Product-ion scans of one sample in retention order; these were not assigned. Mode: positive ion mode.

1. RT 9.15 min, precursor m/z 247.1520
83.0287 (48), 107.0324 (106), 124.0613 (999), 125.0651 (65), 148.0641 (257), 165.0928 (94)

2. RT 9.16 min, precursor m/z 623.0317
269.9243 (50), 287.9347 (58), 289.9302 (56), 290.9164 (42), 291.9264 (38), 331.9445 (104), 351.9536 (89), 353.9473 (51), 393.9641 (232), 395.9580 (52), 413.9707 (115), 415.9677 (128), 455.9853 (174), 457.9773 (45), 475.9903 (220), 477.9861 (336), 540.0045 (859), 541.0062 (122), 558.0145 (258), 620.7066 (186), 623.0312 (999)

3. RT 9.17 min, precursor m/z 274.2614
230.1259 (81), 230.2314 (55), 254.2351 (164), 256.2464 (143), 272.2443 (75), 274.2603 (999)

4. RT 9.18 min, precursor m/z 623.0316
245.9235 (53), 269.9241 (47), 289.9309 (64), 291.9257 (38), 329.9489 (47), 331.9448 (122), 349.9513 (45), 351.9500 (84), 353.9497 (79), 373.9533 (41), 393.9634 (228), 395.9611 (45), 413.9710 (152), 415.9659 (138), 455.9839 (195), 457.9795 (54), 475.9903 (211), 477.9853 (366), 478.9838 (41), 540.0037 (833), 541.0061 (107), 558.0137 (334), 620.7050 (136), 623.0312 (999)

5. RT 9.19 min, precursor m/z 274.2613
70.0308 (38), 90.9486 (41), 106.0564 (44), 149.0656 (45), 230.2347 (44), 254.2316 (119), 256.2487 (214), 272.2502 (41), 274.2595 (999)

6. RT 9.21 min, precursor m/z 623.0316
269.9229 (50), 289.9319 (82), 331.9439 (144), 351.9516 (84), 353.9471 (45), 393.9651 (224), 395.9586 (54), 413.9710 (137), 415.9663 (143), 455.9829 (187), 457.9821 (80), 475.9884 (212), 477.9859 (332), 540.0035 (999), 541.0083 (129), 558.0139 (336), 620.4323 (45), 620.7050 (103), 623.0322 (994)

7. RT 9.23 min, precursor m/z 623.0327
269.9236 (58), 289.9338 (39), 309.9422 (43), 331.9450 (89), 351.9514 (87), 373.9552 (44), 393.9638 (224), 395.9611 (37), 413.9711 (118), 415.9668 (136), 455.9830 (195), 457.9766 (50), 475.9885 (225), 477.9865 (305), 478.9868 (42), 540.0042 (910), 541.0051 (82), 558.0162 (282), 620.7091 (51), 623.0325 (999)

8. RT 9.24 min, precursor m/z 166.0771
83.0295 (124), 107.0327 (185), 122.0487 (92), 124.0616 (999), 125.0642 (51), 164.0954 (58)

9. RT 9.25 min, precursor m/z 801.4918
158.9409 (43), 184.0547 (455), 194.9846 (999), 198.9556 (75), 216.9116 (57), 226.9343 (122), 283.0110 (47), 293.0296 (57), 361.2595 (156), 477.3577 (50), 487.2429 (47), 499.3380 (252), 500.3383 (74), 611.4690 (101), 615.4931 (41), 629.4777 (215), 630.4837 (77), 664.4648 (49), 671.3533 (303), 672.3603 (102), 767.4928 (89), 783.4849 (68), 801.4924 (424)

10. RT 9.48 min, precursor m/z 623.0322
269.9241 (49), 287.9367 (37), 289.9319 (64), 290.9169 (40), 329.9500 (45), 331.9432 (104), 351.9512 (79), 353.9460 (48), 393.9646 (184), 395.9599 (43), 413.9713 (151), 415.9663 (126), 455.9835 (184), 457.9770 (43), 475.9903 (201), 477.9858 (376), 540.0042 (904), 541.0059 (89), 558.0151 (298), 623.0323 (999)

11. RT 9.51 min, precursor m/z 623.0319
269.9248 (37), 289.9320 (58), 331.9443 (97), 351.9519 (62), 353.9505 (40), 393.9636 (179), 413.9699 (110), 415.9669 (107), 455.9831 (169), 457.9801 (51), 475.9905 (182), 477.9856 (312), 540.0042 (858), 541.0061 (98), 558.0160 (262), 623.0322 (999)

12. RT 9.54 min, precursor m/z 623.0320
289.9313 (63), 331.9444 (94), 351.9521 (85), 373.9547 (45), 393.9648 (177), 395.9597 (39), 413.9708 (114), 415.9668 (105), 455.9832 (164), 457.9783 (50), 475.9892 (192), 477.9854 (307), 478.9827 (37), 540.0038 (825), 541.0063 (83), 558.0146 (261), 623.0321 (999)

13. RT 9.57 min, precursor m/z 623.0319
289.9312 (77), 290.9156 (41), 331.9444 (105), 351.9508 (73), 353.9472 (37), 393.9637 (214), 413.9722 (113), 415.9676 (101), 455.9836 (165), 457.9809 (50), 475.9893 (193), 477.9861 (329), 540.0047 (863), 541.0071 (87), 558.0150 (319), 623.0319 (999)

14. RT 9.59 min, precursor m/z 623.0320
289.9310 (52), 329.9482 (40), 331.9443 (121), 333.9396 (43), 351.9513 (77), 353.9455 (46), 393.9638 (207), 395.9610 (40), 413.9703 (128), 415.9679 (136), 455.9832 (193), 457.9784 (67), 475.9904 (204), 477.9854 (342), 540.0033 (945), 541.0067 (81), 558.0142 (289), 623.0314 (999)

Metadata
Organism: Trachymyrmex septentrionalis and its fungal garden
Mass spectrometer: impact HD
Study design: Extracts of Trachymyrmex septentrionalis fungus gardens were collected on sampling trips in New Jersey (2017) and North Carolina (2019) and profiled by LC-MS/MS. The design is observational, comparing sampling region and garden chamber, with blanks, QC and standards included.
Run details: extract: dichloromethane:methanol 2:1; chamber: top; material: fungus garden; latitude and longitude as deposited: 34.70 N, 78.62 W
Data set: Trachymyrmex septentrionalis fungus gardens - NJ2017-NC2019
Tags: Trachymyrmex septentrionalis, Fungus garden, Fungus-growing ants
